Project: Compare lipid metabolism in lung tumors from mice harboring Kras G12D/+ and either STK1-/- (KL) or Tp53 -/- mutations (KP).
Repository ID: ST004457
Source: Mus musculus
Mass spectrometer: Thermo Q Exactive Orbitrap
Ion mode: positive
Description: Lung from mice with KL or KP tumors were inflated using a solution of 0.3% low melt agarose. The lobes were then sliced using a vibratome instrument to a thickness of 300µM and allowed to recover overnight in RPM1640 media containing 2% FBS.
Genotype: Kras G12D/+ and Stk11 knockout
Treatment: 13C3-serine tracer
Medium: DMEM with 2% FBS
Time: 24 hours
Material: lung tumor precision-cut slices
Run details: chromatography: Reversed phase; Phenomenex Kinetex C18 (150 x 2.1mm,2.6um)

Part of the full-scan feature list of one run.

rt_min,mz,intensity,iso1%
13.05,708.577,7.9e5,-
13.05,919.848,6.0e5,-
13.06,790.692,6.8e6,60
13.06,926.729,4.4e6,-
13.06,802.678,1.6e6,-
13.06,975.742,1.6e6,-
13.06,765.679,1.5e6,-
13.06,646.540,1.2e6,46
13.06,849.656,1.2e6,-
13.06,694.598,8.6e5,46
13.06,756.635,6.0e5,-
13.06,798.638,4.7e6,-
13.06,704.559,3.7e6,46
13.06,756.591,1.4e6,-
13.06,944.770,8.1e5,-
13.06,676.562,6.8e5,-
13.06,977.747,5.9e5,-
13.07,822.601,6.7e6,56
13.07,655.470,3.7e6,52
13.07,592.530,3.4e6,44
13.07,757.555,1.6e6,-
13.07,780.625,1.4e6,60
13.07,1048.758,1.3e6,63
13.07,878.684,1.3e6,66
13.07,876.712,1.1e6,-
13.07,829.679,9.4e5,-
13.08,810.682,1.3e6,-
13.08,861.657,6.7e5,-
13.08,704.522,6.2e5,-
13.08,804.551,6.1e5,-
13.09,1232.002,1.6e6,67
13.09,925.793,9.8e5,-
13.09,754.537,9.8e5,54
13.09,934.786,9.2e5,-
13.09,674.572,9.0e5,-
13.09,784.629,6.1e5,-
13.09,979.852,6.0e5,-
13.09,624.556,6.0e5,-
13.10,649.519,5.2e6,47
13.10,572.525,4.8e6,37
